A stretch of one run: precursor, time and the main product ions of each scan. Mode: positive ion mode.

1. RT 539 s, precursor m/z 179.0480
strong (>30%): 161.0586 165.0707 152.0633 77.0379 105.0739 103.0522 151.0577 153.0730 139.0500
medium (5-30%): 177.0649 77.0434 153.0642 162.0632 139.0587 93.0621 91.0528 98.9620 115.0567 94.0267 108.0777 105.0355 118.0463 97.9380 77.0307 119.0472 177.1899 79.0625 112.0221 135.0775 75.0228 79.0559 97.9683 132.0517

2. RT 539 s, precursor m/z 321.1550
strong (>30%): 143.0861 129.0714 171.1184
medium (5-30%): 129.0637 199.1101 107.0862 173.1419 281.1921 277.1841 203.1095 145.1089 171.0813 225.0978 280.1714
weak (<5%): 109.1075 159.1187 181.1022 121.0956 203.1036 127.1185 147.1137 165.1475 133.1023 186.1073 236.1149 199.1229 155.0061 147.1315 198.9425 217.1794 228.1021 307.1754 165.1355 172.0847 303.1449 280.2356

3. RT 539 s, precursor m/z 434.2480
strong (>30%): 293.1750 233.1546 265.1787
medium (5-30%): 297.2070 205.1608 265.1885 266.1846 261.1519 294.1804 234.1591 325.2047 279.1550 357.2295 275.1666
weak (<5%): 187.1478 177.1670 353.1429 220.1402 416.1871 206.1557 372.3218 236.0892 243.1344 251.1599 237.1883 308.1957 298.1995 215.1359

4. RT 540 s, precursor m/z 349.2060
strong (>30%): 309.1834
medium (5-30%): 189.0978 137.1325 308.1920 185.1046 331.1917 197.1290 291.1421 349.2037 333.2124 189.0874 301.1407 297.8841 142.0741 128.0661 204.1067 211.0350 282.0953 99.0836 199.1120 205.0975 235.1250 109.1040 171.0892 189.0670 67.0539 230.0832 270.1325 277.1690 298.1819 304.2140 134.1046 171.0095 308.1318
weak (<5%): 169.0998 222.0728

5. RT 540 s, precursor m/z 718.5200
strong (>30%): 117.0916 175.1334
medium (5-30%): 718.5266 233.1859 233.1718 277.1470 349.2516 391.1634 59.0475 424.1046 161.1207 176.1410 567.7101 357.1476 678.7933 375.1963 670.3533 702.5214 97.0641 291.1972 682.3052 365.2161 577.3841 368.2897 701.3377 565.2490
weak (<5%): 118.0963 219.1546 698.6747 633.3007 677.4067 237.1689 340.9692 353.2504 433.0624 636.9693

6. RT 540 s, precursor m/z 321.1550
strong (>30%): 143.0853 129.0715 171.1198
medium (5-30%): 143.0957 281.1938 199.1159 129.0768 129.0641 107.0833 145.1128 95.0925 258.2485 257.2299 222.1060 133.1093 93.0707 153.0996 233.1002 141.1290 305.1160 108.0897 171.1462 238.1541
weak (<5%): 147.1170 277.1815 214.1722 119.0863 292.2098 148.1145 231.2109 280.1336 200.1508 247.2160 280.1440 141.0685 209.1366

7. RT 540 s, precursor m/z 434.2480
strong (>30%): 293.1770 233.1543 265.1802 205.1597
medium (5-30%): 294.1761 266.1819 297.2040 261.1468 234.1574 290.2158 219.1417
weak (<5%): 251.1634 206.1633 261.1593 215.1427 275.1620 262.1564 434.2504 219.1529 325.1977 191.1462 298.2086 358.1299 187.1539 357.2160 394.2373 187.1432 243.1444 326.2055 298.2207 391.1537 349.1682 117.0743 139.0701 191.1166 247.1374

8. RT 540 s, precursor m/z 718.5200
strong (>30%): 117.0911 175.1345 233.1786
medium (5-30%): 59.0525 175.1470 115.0777 702.5128 233.1672 702.5437 349.2545 718.5215 161.1229 407.2946 495.0586 59.0470 650.8773 433.2377 513.3075 219.1561 590.1658 679.1273
weak (<5%): 176.1430 260.1677 345.9200 648.4203 145.1261 155.0651 292.2273 291.2082 440.0546 637.3179 603.1223 273.2051 371.1375 421.2047 434.1797

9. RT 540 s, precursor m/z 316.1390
strong (>30%): 161.0638 286.1936 215.1451 179.0741 170.1009 190.0874 175.0800 228.1131 190.0977 230.1281 125.0975 243.2197 196.1238 123.1135 211.1459
medium (5-30%): 121.1024 197.1295 123.1204 187.1121 243.2095 189.1288 265.1651 220.1037 271.1996 173.1348 157.1036 253.2007 187.1505 179.0856 170.1109 227.1085 299.2041 205.0893 145.1061 131.0851 211.1163

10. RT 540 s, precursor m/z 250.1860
strong (>30%): 221.1224 235.1354 107.0871 93.0682 95.0865
medium (5-30%): 222.1259 111.0814 124.1123 81.0714 232.1751 109.1006 121.0993 124.0872 195.1141 207.0829 179.0850 180.0931 193.1054 84.0442 163.1448 177.1649 233.1580 154.1220 236.1465 132.0401

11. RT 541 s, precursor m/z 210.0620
strong (>30%): 167.0743 181.0900 195.0686 182.0952
medium (5-30%): 196.0910 192.0843 180.0862 193.0892 195.0832 165.0680 168.0983 168.0805 196.0760 98.9818 194.0972 155.0839 180.0775 191.0765
weak (<5%): 208.0824 177.0641 166.0653 181.0698 183.0836 191.0644 155.0929 165.0596 153.0600 178.0859 179.0849 183.1012 153.0693 193.1048

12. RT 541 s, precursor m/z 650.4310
strong (>30%): 337.1824 547.3105
medium (5-30%): 338.1914 410.1742 100.1168 524.1855 634.3229 463.2734 315.1711 114.0921 297.1608 610.1824 337.1477 281.8525 336.1743 504.9564 130.1087 268.1736 194.1577 261.1341 286.2347 313.2034 341.0167 350.2181 427.1895 631.6481 187.1200 588.3448 305.1739 384.2098 492.6547 118.0863 315.1522 367.1583 425.3533 615.4362

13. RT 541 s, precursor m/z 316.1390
strong (>30%): 220.1036 228.1133 253.2004 203.0747 230.1277 215.1452 227.1087 220.1154 228.1252 198.1415 163.1134 214.0948 210.1084 184.1274 169.1011 299.1918 212.1263 190.0950 202.0941 268.1813 219.0987 242.1248 159.1186 179.0660
medium (5-30%): 192.9985 299.2070 229.1328 183.1213 223.1515 148.0934 170.0974 111.0849 271.2093 275.2297 179.0747 171.1127

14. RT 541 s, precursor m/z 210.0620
strong (>30%): 167.0716 181.0899 182.0982 167.0817 195.0723
medium (5-30%): 98.9827 196.0849 196.0945 195.0634 180.0880 193.0897 166.0699 142.0671 152.0689 181.1013 191.0727 168.0749 165.0704 193.1002 153.0737 177.0582 192.0755 192.0888 196.0697 178.0721 155.0826 180.0798 194.1063 168.0943
weak (<5%): 168.0844 169.0986 208.0783 166.0947 179.7807 190.0705 178.0603

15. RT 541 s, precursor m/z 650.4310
strong (>30%): 337.1865
medium (5-30%): 211.1007 334.2260 435.3383 373.2058 469.1916 527.5532 265.1146 632.3046 211.1216 439.2059 587.0381 352.1899 247.0982 450.1909 481.2171 238.0904 323.1494 500.8082 570.2346 316.1704 149.1389 384.2020 253.1273 354.2173 510.2292 606.3286 633.3320 194.1182 297.1818 564.3123 185.0947 335.1844 338.2134 468.2247 607.3598

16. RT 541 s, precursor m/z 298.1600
strong (>30%): 225.1271 270.1974 228.1111 281.1937 214.0993 195.1141 213.0925 211.1091 271.2061 133.1065 196.1257
medium (5-30%): 210.1353 184.1205 199.1110 183.1190 266.1881 197.0989 269.1996 214.1292 154.0784 237.1427 190.0814 224.1579 227.1056 201.1348 209.1322 281.2089 252.1812 224.1168 229.1280 210.1486 157.0969 283.1726 238.1343 228.1541 155.0800

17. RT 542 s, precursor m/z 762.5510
strong (>30%): 175.1364 117.0917 233.1758 762.5478
medium (5-30%): 291.2234 115.0758 117.1001 517.5540 335.1967 745.5566 349.2608 117.0834 592.2879 289.1563 745.5252 118.1008 368.2303 746.5255 679.3231 292.2180 437.3120 648.2468 523.3855 701.2872 89.0588 407.2877 163.1161 546.6676 608.2854 523.3369 588.2993 647.0368 143.0650 709.2763 133.0992 203.1297

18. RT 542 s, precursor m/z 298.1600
strong (>30%): 270.1970 196.1222 211.1147 227.1019 252.1884 184.1209 183.0854 213.1405 200.1165 228.1025 281.1929 214.0924 228.1189 157.1127 180.0976 183.1146 197.0979 211.1053 187.0788 280.1790 210.1032 200.1248 199.0797 210.1344 225.1238 211.0793 283.1779 242.1282 157.0683 220.1151 212.1134 224.1123 188.1131 213.1572 83.0842 252.1791

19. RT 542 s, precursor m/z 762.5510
strong (>30%): 117.0909 762.5521 175.1319 233.1791
medium (5-30%): 175.1422 510.1245 665.4192 159.1385 118.0964 115.0769 643.3562 349.2635 554.3932 178.1134 291.2127 524.4022 745.4524 59.0517 173.1169 663.4039 215.1576 741.6953 745.5633 145.0861 467.2241
weak (<5%): 595.2820 217.1741 243.0633 249.1699 744.3380 115.0826 103.0734 157.1232 317.1717 722.9627 117.9733

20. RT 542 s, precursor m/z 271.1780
strong (>30%): 199.1072 95.0844 214.1287 109.0998 121.1053 215.1415 81.0734 77.0099 171.1078 83.0884 71.0858 149.1393 172.1068 115.0523 188.1230 159.0705 189.1339 137.1398 105.0679 229.1419 95.0938 150.0231 201.1628 95.0356 183.1142 115.0603 197.0892 147.0847 143.0847 172.0835 83.0824 84.1196
medium (5-30%): 159.0847 189.9345 201.1081 97.0987

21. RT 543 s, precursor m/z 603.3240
strong (>30%): 337.1785 289.1627
medium (5-30%): 338.1815 289.1491 563.1830 336.1703
weak (<5%): 290.1549 335.1634 603.3168 483.1066 105.0684 449.2245 297.1866 240.1886 517.3201

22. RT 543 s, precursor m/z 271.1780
strong (>30%): 95.0868 109.0982 81.0674
medium (5-30%): 172.0827 123.1184 93.0709 137.1324 119.0879 115.0580 197.1287 227.1869 201.1113 83.0867 150.1479 229.1681 133.1128 147.0834 77.0068 135.1149 121.1012 94.0770 165.1780 228.1792 143.0878 146.1104 159.1076 200.1073 113.0578 151.1464 172.1241 256.1730 165.1597 189.1001 230.1385 111.1198 142.0919

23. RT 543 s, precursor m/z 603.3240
strong (>30%): 337.1789 289.1542
medium (5-30%): 338.1788 306.1522 290.1573
weak (<5%): 519.1528 222.1419 473.3400 431.2328 105.0705 273.1800 456.3246 200.2162 325.1989 349.4192 506.2732 357.1515 101.0699 105.0654 128.1557 319.1762 445.1801 560.2948 324.2358 238.2167 322.1490 568.3226

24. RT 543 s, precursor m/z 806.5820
strong (>30%): 117.0938 806.5876 175.1346 233.1774
medium (5-30%): 291.2141 633.7587 175.1453 291.2277 325.2415 231.1675 789.5672 350.2597 790.5705 234.1777 118.0965 300.1316 115.0721 741.0543 761.1646 133.0884 176.1352 678.3201 789.5338 523.3920 520.6537 536.7087 147.0975 763.4689 694.8500 412.8558 157.1237 461.8036 702.5961 59.0464 131.0829 407.3114

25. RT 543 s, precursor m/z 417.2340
strong (>30%): 377.1993 251.1592 149.1045 185.0940 231.0206 203.1097 343.1593 241.1585 290.8362 296.2169 304.1942 192.1566 198.1011 301.0555 307.2433 157.1077 224.0284 305.1464 303.1749 306.1569 313.1813 335.4136 160.9691 213.1346 217.0896 251.1678 345.1179 388.1458
medium (5-30%): 98.9861 117.0864 155.0308 199.1817 203.1013 293.9019 305.1000 328.0319

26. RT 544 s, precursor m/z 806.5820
strong (>30%): 806.5795 117.0922 233.1808
medium (5-30%): 175.1306 175.1405 367.0982 117.1004 133.0841 233.1713 291.2219 417.2447 517.3079 383.2661 292.2180 291.2123 650.3609 441.3086 582.3306 473.2834 661.1437
weak (<5%): 103.0828 590.3298 603.7252 127.0750 147.1080 177.1216 680.6511 529.6534 157.1192 329.1827 770.9857 565.2769 277.1985 384.1794 667.2902 215.1244

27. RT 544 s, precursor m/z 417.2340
strong (>30%): 191.1455 376.2230 399.3072 350.2129 315.2226 377.1793 191.1377 334.8418 203.1851 192.1562 183.1429 355.1793 335.8461 216.1547 400.2970 329.1440 175.0815 225.1299 333.1762 410.2830 276.1165 328.1335 252.1647
medium (5-30%): 336.6663 329.3091 377.2180 133.0988 119.0841 334.8282 273.1978 357.2899 131.0837 206.9963 237.0127 265.1838 144.0927

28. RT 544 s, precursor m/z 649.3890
strong (>30%): 337.1840 641.8472 335.1674 337.1717
medium (5-30%): 369.2604 353.1736 591.2880 632.3486 371.1627 631.4198 143.1146 191.1076 515.7289 211.1108 383.2068 241.1180 363.8993 387.1913 395.2786 641.3118 177.1162 588.4500 631.3740 334.2257 576.9841 193.7662 227.1035 600.3803 608.1779 140.0630 395.2962 434.0785 480.1450 237.1269 289.0770

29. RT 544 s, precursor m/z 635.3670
strong (>30%): 355.2030
medium (5-30%): 635.3603 338.2145 356.2155 321.2057 325.1255 535.9027 339.2122 369.1684 492.2009 406.1561 278.1934 100.1123 277.0871 301.1116 437.2487 356.1857 580.3497 599.3387
weak (<5%): 227.0889 252.1512 292.1942 305.1589 197.1011 281.1927 321.1891 471.2477 513.2982 606.6525 253.0661 165.1334 201.1005 355.1495 577.2427

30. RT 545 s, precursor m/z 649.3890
strong (>30%): 337.1757 325.1130 326.1767 337.1939
medium (5-30%): 335.1587 105.0728 212.1215 321.2021 447.1217 475.5751 550.2861 337.2391 370.2963 269.1204 609.3431 424.8790 489.7097 338.1013 166.0962 319.1667 574.7424 377.2827 384.2154 565.1373 336.1183 351.2755 295.2429 619.3580 325.0962 631.3178 167.1108 351.1689 455.3026 462.1544 524.9966 609.2764

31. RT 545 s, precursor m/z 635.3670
strong (>30%): 355.2068
medium (5-30%): 100.1172 356.2192 189.0939 340.2287 339.2288 339.2155
weak (<5%): 149.0608 338.2122 168.1107 189.1034 214.1365 358.2288 338.2318 356.2046 196.1436 314.0597 476.8897 208.1191 339.2013 212.0321 271.1330 284.1783 348.1488 390.1977 456.1475 457.3271 462.7447 581.0493 600.3000 146.0582 595.2308 606.3185 200.9031 353.1927 498.0714

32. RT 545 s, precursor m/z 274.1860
strong (>30%): 161.1415 117.0716 164.1101 144.0885 158.1066 231.1106 119.0888 245.1798 131.0855 191.1464 216.1344 129.0660 143.0980 232.0987 160.0722 230.0995 142.0792 177.0995 190.1198 91.0606 162.0903 201.1679 215.1566 259.1386
medium (5-30%): 121.1030 186.1384 93.0727 177.0709 259.1114 182.1062 193.0617 244.1425 159.1157 162.0834 199.1157 215.1430

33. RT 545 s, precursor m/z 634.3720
strong (>30%): 338.2119 340.2346 355.2048
medium (5-30%): 594.4102 339.2197 297.1796 256.1866 337.1632 350.2127 315.1497 341.2341 511.9556 321.1685 349.2294 617.3541 263.1750 369.0656 377.2436 499.2715 207.0652 252.1243 320.2363 526.0320 470.4563 367.2304 399.1051 416.0523 197.1288 352.1636 404.3148 298.1834 385.2181 151.1175 594.3133 211.1198 227.0871

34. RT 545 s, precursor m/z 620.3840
strong (>30%): 620.3932
medium (5-30%): 338.1847 265.1165 430.1552 219.1228 524.3741 539.9913 421.1645 561.3763 605.3281 518.2479 579.3062 325.1171 475.2757 350.2184 501.3279 335.9009 373.1595 322.2004 164.9324 445.2106 290.1743 360.2552 396.6678 354.1668 189.0879 280.1803 292.1646 326.1790 482.2587 594.8204 351.1689 494.1398 400.2063 452.9564 570.0411

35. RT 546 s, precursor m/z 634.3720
strong (>30%): 634.3812
medium (5-30%): 321.2067 599.4328 211.1159 616.3542 616.3015 509.2984 321.2338 355.2005 229.0567 313.1733 207.0988 293.1477 445.7378 338.2136 576.3765 345.2583 167.0341 268.1868 491.2311 302.1544 545.1889 503.3277 533.3665 600.3308 267.1804 317.2917 367.1589 520.9448 153.0972 321.1438 356.2002 415.2379 400.2231 414.1542
weak (<5%): 267.1698

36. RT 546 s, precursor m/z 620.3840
strong (>30%): 620.3777 337.1799 407.2048 307.1458 351.1973
medium (5-30%): 265.1614 603.3029 321.1333 424.1529 533.1544 305.2519 519.2435 407.6964 239.1476 437.0997 503.5884 529.3056 325.1631 338.1919 149.0285 213.0996 317.1760 329.1600 471.0356 585.2358 590.8134 88.0481 306.1534 492.0352 112.1109 424.1807 445.2611 521.0347 561.3226 311.1073 321.2081

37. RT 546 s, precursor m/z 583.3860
strong (>30%): 101.0606
medium (5-30%): 101.0704 102.0671 163.0874 499.0823 443.1599 390.7116 159.1199 434.2004 497.1522 175.1391 306.2267 467.2875 289.1840 370.1943 376.1216 565.3554 329.1882
weak (<5%): 175.1293 233.0966 314.8046 113.0586 280.1862 542.2151 562.8612 574.3500 253.1194 301.0555 397.0762 404.2448 485.1548 104.9711 290.2278 438.2717 457.2608 540.2568

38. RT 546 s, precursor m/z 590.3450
strong (>30%): 294.1854
medium (5-30%): 295.1909 478.3651 279.1791 590.3508 210.1514 295.1753
weak (<5%): 572.3560 561.3791 279.1701 270.1210 367.0978 394.3252 238.1791 312.2019 355.0762 100.1122 433.8867 573.2936 241.1861 430.3782 86.1060 89.0591 351.2708

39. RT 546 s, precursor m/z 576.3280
strong (>30%): 211.1128 322.8083 297.1532 535.3414 507.3395 302.0710 395.2403 389.3466 211.1062 277.0722 351.2680 242.2929
medium (5-30%): 291.1603 297.1803 536.3115 187.1263 353.1676 190.0675 321.2292 463.2125 314.1814 292.2033 412.3175 523.3174 275.0690 281.2108 303.1656 521.1016 133.0857 210.1927 432.3794 536.0216 236.1038 491.2694 536.2314 274.1344

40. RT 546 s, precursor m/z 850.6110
strong (>30%): 850.6159 175.1340
medium (5-30%): 233.1773 117.0896 530.5392 757.8401 117.0964 828.3788 814.1160 438.0910 293.2009 291.2185 298.1885 568.2957 788.8646 177.1070 177.1162 645.2187 234.1887 533.6276 679.3124 808.0062 811.4541 233.1422 413.1261 467.3059 673.4099 680.9508 834.4477
weak (<5%): 382.1491 473.0980 525.2393 569.0166 89.0539 429.0810 448.9484

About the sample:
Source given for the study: cover crops
Preparation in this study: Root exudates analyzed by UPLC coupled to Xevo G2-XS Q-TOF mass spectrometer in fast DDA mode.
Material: root exudate
Study: CoverCrop RootExudates LCMS/MS DDA
Tags: cover crops
